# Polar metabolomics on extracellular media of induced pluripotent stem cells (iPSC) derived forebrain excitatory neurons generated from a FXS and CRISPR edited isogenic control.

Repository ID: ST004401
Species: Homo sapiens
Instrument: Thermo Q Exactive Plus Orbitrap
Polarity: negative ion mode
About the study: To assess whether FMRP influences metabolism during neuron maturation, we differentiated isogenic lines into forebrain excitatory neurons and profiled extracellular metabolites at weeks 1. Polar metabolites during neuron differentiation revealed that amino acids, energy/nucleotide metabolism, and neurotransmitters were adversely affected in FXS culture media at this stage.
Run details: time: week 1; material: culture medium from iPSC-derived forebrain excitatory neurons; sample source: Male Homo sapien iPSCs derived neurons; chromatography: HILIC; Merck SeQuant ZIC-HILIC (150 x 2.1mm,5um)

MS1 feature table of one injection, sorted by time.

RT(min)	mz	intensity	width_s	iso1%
11.67	217.084	4.6e4	15	-
11.67	168.041	4.5e4	23	-
11.67	256.084	4.4e4	7	-
11.67	141.030	4.4e4	7	-
11.67	164.057	4.3e4	20	-
11.67	164.065	4.3e4	6	-
11.67	187.098	4.2e4	76	-
11.67	187.081	4.0e4	20	-
11.67	178.073	4.0e4	39	-
11.67	109.003	3.6e4	6	-
11.67	211.097	3.5e4	39	-
11.67	253.121	3.4e4	4	-
11.67	234.100	3.4e4	16	-
11.67	106.044	3.4e4	9	-
11.67	215.057	3.4e4	22	-
11.67	131.060	3.3e4	12	-
11.67	119.035	3.3e4	9	-
11.67	279.100	3.3e4	4	-
11.67	227.094	3.1e4	12	-
11.67	281.116	3.1e4	16	-
11.67	245.104	3.1e4	4	-
11.69	156.942	1.3e5	80	-
11.69	131.043	4.3e4	55	-
11.69	188.082	3.7e4	20	-
11.69	140.977	3.0e4	32	-
11.72	122.966	4.4e4	74	-
11.74	212.057	6.7e4	17	-
11.74	195.067	3.8e4	10	-
11.74	104.034	3.5e4	29	-
11.76	116.024	2.7e5	12	-
11.76	144.056	2.7e5	55	-
11.76	125.035	2.6e5	23	-
11.76	184.062	2.5e5	13	-
11.76	216.089	2.4e5	15	-
11.76	128.034	2.2e5	46	-
11.76	146.071	2.2e5	52	-
11.76	117.020	2.2e5	7	-
11.76	173.083	2.1e5	45	-
11.76	190.073	2.1e5	46	-
11.76	138.066	2.1e5	15	-
11.76	164.046	2.1e5	30	-
11.76	158.046	2.0e5	41	-
11.76	152.046	1.9e5	15	-
11.76	214.073	1.9e5	46	-
11.76	94.003	1.9e5	6	-
11.76	188.057	1.8e5	13	-
11.76	120.019	1.8e5	13	-
11.76	210.078	1.8e5	54	-
11.76	213.089	1.8e5	30	-
11.76	97.039	1.7e5	30	-
11.76	108.055	1.7e5	22	-
11.76	225.089	1.7e5	10	13
11.76	228.089	1.7e5	10	-
11.76	150.030	1.7e5	32	-
11.76	196.062	1.7e5	13	-
11.76	135.030	1.7e5	39	-
11.76	166.061	1.6e5	45	-
11.76	160.062	1.6e5	15	-
11.76	147.030	1.6e5	13	-
11.76	174.067	1.6e5	19	-
11.76	174.078	1.5e5	30	-
11.76	134.071	1.5e5	32	-
11.76	139.050	1.5e5	15	-
11.76	200.057	1.5e5	12	-
11.76	161.082	1.4e5	26	-
11.76	165.077	1.4e5	15	-
11.76	140.046	1.4e5	6	-
11.76	96.008	1.4e5	45	-
11.76	138.030	1.3e5	23	-
11.76	200.094	1.3e5	25	-
11.76	199.073	1.3e5	13	-
11.76	205.073	1.3e5	26	-
11.76	151.062	1.3e5	6	-
11.76	158.035	1.2e5	42	-
11.76	211.073	1.2e5	25	-
11.76	135.067	1.2e5	12	-
11.76	151.050	1.2e5	16	-
11.76	193.072	1.2e5	55	-
11.76	96.055	1.2e5	46	-
11.76	104.024	1.2e5	6	-
11.76	199.062	1.2e5	48	-
11.76	169.051	1.1e5	54	-
11.76	237.089	1.1e5	13	-
11.76	118.004	1.1e5	10	-
11.76	241.084	1.1e5	10	-
11.76	164.082	1.1e5	15	-
11.76	230.105	1.1e5	4	-
11.76	142.040	1.1e5	41	-
11.76	191.093	1.1e5	42	-
11.76	213.078	1.1e5	42	-
11.76	176.046	1.1e5	12	-
11.76	162.078	1.0e5	55	-
11.76	243.100	1.0e5	10	-
11.76	203.093	9.7e4	42	-
11.76	226.073	9.7e4	11	-
11.76	98.035	9.7e4	6	-
11.76	185.046	9.6e4	15	-
11.76	182.046	9.6e4	13	-
11.76	97.003	9.6e4	6	-
11.76	170.046	9.3e4	12	-
11.76	177.041	9.2e4	32	-
11.76	229.084	9.1e4	4	-
11.76	137.046	9.0e4	20	-
11.76	76.003	8.6e4	12	-
11.76	239.105	8.5e4	10	4
11.76	217.073	8.4e4	32	-
11.76	215.093	8.1e4	19	-
11.76	146.046	8.0e4	12	-
11.76	224.094	7.8e4	6	3
11.76	223.074	7.7e4	6	-
11.76	188.093	7.7e4	26	-
11.76	207.088	7.7e4	28	-
11.76	242.105	7.6e4	11	-
11.76	267.100	7.5e4	9	-
11.76	240.089	7.4e4	11	-
11.76	232.084	7.3e4	12	-
11.76	123.030	7.3e4	6	-
11.76	180.077	7.2e4	35	-
11.76	115.050	7.2e4	13	-
11.76	94.040	7.2e4	4	-
11.76	117.045	7.2e4	16	-
11.76	108.032	7.0e4	9	-
11.76	197.058	6.7e4	12	-
11.76	174.041	6.4e4	12	-
11.76	192.077	6.3e4	29	-
11.76	201.089	6.1e4	48	-
11.76	227.068	6.1e4	6	-
11.76	141.066	5.7e4	13	-
11.76	269.116	5.5e4	10	6
11.76	153.030	5.5e4	22	-
11.76	149.082	5.4e4	13	-
11.76	206.068	5.3e4	6	-
11.76	141.020	5.1e4	12	-
11.76	229.073	5.1e4	5	-
11.76	176.065	5.1e4	10	-
11.76	231.089	5.1e4	6	-
11.76	222.078	4.9e4	6	-
11.76	155.045	4.9e4	22	-
11.76	188.046	4.9e4	16	-
11.76	123.066	4.7e4	10	-
11.76	271.095	4.7e4	4	-
11.76	239.068	4.5e4	11	-
11.76	249.089	4.5e4	10	-
11.76	221.104	4.4e4	12	-
11.76	266.116	4.4e4	6	-
11.76	141.030	4.2e4	16	-
11.76	168.077	4.1e4	12	-
11.76	199.098	4.1e4	10	-
11.76	221.068	4.0e4	3	-
11.76	250.085	4.0e4	4	-
11.76	254.105	3.9e4	10	-
11.76	72.992	3.8e4	41	-
11.76	238.085	3.7e4	12	-
11.76	226.084	3.6e4	4	-
11.76	240.100	3.6e4	10	-
11.76	226.109	3.5e4	12	-
11.76	199.133	3.5e4	9	-
11.76	139.014	3.5e4	10	-
11.76	223.083	3.3e4	4	-
11.76	270.100	3.2e4	4	-
11.76	280.095	3.1e4	12	-
11.76	296.127	3.1e4	10	-
11.76	256.095	3.1e4	10	-
11.76	294.111	3.1e4	13	-
11.76	245.079	3.0e4	4	-
11.76	248.079	3.0e4	15	-
11.81	135.944	4.0e4	55	-
11.84	134.046	1.9e5	7	-
11.84	117.020	1.1e5	6	-
11.84	122.071	4.8e4	38	-
11.84	119.035	4.5e4	7	-
11.84	206.046	3.2e4	38	-
11.84	200.173	3.0e4	7	-
11.86	165.018	3.6e4	10	-
11.89	222.915	7.9e4	74	-
11.89	176.941	4.0e4	45	-
11.89	139.006	3.4e4	15	-
11.89	286.923	3.2e4	10	-
11.91	220.084	4.5e4	7	-
11.91	93.045	4.4e4	26	-
11.93	197.058	3.9e4	15	-
11.93	188.939	3.1e4	19	-
11.96	74.992	2.1e5	23	-
11.96	159.893	4.4e4	25	-
11.96	128.071	3.4e4	25	-
11.98	237.871	2.8e5	51	-
11.98	103.039	3.5e4	23	-
11.99	234.872	2.5e5	54	-
12.01	242.873	1.6e5	47	-
12.01	239.871	1.5e5	52	-
12.01	117.020	1.4e5	10	-
12.01	146.046	4.7e4	15	-
12.01	109.003	4.0e4	6	-
12.01	83.013	3.2e4	19	-
12.03	236.870	1.5e5	51	-
12.03	161.893	3.1e4	15	-
12.03	238.870	2.8e5	49	-
12.05	91.039	3.1e4	13	-
12.08	172.976	4.8e4	71	-
12.08	211.097	3.1e4	10	-
